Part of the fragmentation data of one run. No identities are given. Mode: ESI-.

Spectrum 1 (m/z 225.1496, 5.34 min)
225.1425:100

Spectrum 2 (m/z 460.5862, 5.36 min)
126.9042:100

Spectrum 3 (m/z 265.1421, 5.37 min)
265.1414:100

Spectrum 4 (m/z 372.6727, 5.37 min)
160.8435:100 162.8407:44 158.8444:35

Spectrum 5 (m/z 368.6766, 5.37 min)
158.8450:100 126.9045:55 225.1514:26 160.8435:24 265.1400:20

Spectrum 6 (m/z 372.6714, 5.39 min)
160.8433:100 162.8403:27 158.8445:18

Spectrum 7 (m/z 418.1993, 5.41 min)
418.1960:100 190.1004:39 188.0789:33 201.1147:32 163.0886:30 294.9059:20 160.8427:19

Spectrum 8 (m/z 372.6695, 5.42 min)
160.8433:100 158.8445:25 162.8417:17

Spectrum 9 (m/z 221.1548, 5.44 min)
221.1564:100 220.1495:68

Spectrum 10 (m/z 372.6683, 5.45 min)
160.8426:100 162.8413:28 158.8451:19

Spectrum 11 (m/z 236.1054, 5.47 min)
192.1132:100 218.0950:64 150.0326:62

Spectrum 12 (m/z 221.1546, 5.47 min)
221.1573:100 165.0781:75

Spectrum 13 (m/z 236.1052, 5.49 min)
210.8972:100

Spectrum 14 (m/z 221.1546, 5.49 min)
221.1567:100 220.1453:37

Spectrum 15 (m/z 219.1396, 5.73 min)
219.1410:100

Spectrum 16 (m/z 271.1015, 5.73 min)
188.9399:100 271.0989:35

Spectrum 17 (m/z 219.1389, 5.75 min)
219.1402:100 174.8410:26

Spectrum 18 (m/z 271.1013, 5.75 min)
209.1541:100 188.9412:65

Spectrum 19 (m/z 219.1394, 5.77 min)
219.1393:100 126.9052:10

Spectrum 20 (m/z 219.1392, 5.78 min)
219.1390:100

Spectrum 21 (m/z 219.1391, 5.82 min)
219.1393:100 174.8414:13

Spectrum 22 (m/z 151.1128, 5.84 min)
151.1134:100

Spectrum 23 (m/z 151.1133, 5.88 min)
149.0960:100

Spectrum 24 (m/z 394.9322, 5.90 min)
313.0092:100 233.0824:74 315.0073:43

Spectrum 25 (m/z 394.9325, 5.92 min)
233.0829:100 313.0106:75 315.0071:74 314.0134:26 314.0090:21 159.0447:18

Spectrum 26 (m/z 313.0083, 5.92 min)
206.9491:100 126.9051:95

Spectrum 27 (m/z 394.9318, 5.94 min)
233.0819:100 315.0094:43 313.0117:28

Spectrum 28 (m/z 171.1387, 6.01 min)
171.1400:100

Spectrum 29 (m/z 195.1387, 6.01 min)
176.8943:100 195.1415:54

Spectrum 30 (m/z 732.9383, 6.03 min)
126.9045:100

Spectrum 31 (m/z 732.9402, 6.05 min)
126.9048:100

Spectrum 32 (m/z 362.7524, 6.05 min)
155.1081:100 298.2467:65 171.1053:55 297.2323:46

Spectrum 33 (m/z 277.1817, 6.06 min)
277.1808:100 126.9049:64

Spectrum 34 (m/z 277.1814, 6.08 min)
277.1829:100 205.1602:62 126.9041:35 233.1987:13 120.0532:11

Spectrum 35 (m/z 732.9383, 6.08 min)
126.9050:100

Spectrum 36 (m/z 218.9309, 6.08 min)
126.9053:100 218.9307:9 174.8395:5

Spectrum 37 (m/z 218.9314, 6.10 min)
126.9045:100 174.8400:10

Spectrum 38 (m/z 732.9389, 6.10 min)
126.9049:100

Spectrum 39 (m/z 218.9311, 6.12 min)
126.9052:100 174.8416:12 218.9306:11

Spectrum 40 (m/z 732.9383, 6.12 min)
126.9049:100

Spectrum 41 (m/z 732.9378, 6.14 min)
126.9050:100

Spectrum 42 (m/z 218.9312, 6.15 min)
126.9045:100 218.9288:12

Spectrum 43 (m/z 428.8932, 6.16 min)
312.9878:100 310.9950:60 231.0647:47 348.9685:43 217.0474:37 216.0446:34 131.0500:32 199.0536:32 224.9927:31

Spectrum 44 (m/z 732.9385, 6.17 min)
126.9048:100

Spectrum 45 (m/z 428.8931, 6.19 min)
346.9673:100 199.0533:89 348.9702:89 312.9877:87 231.0657:80 267.0433:51 295.9702:50 126.9042:39 310.9917:39 349.9722:39 313.9937:37 314.9513:36 347.9760:35

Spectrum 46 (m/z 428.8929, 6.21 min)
231.0681:100 310.9941:98 348.9645:65 267.0427:45 316.9438:45 346.9672:42 126.9061:41 268.9381:41 347.0987:40 199.0547:37 235.0192:37 332.9553:35 225.0318:34 312.9901:32 311.9922:31

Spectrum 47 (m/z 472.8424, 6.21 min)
231.0667:100 311.9914:93 312.9750:73 310.9920:62 322.8683:62

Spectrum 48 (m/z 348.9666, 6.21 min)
163.9470:100

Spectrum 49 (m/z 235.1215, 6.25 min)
235.1205:100 177.0918:60

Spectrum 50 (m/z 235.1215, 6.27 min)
177.0903:100 235.1218:74

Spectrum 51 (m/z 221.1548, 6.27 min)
221.1539:100

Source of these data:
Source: Asparagopsis taxiformis
Instrument: Bruker timsTOF
Sampling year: 2021
Time: Fall
Material: gametophyte thalli
Run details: site: Rosh Hanikra; temp: 27; fractiontype: B'
Dataset: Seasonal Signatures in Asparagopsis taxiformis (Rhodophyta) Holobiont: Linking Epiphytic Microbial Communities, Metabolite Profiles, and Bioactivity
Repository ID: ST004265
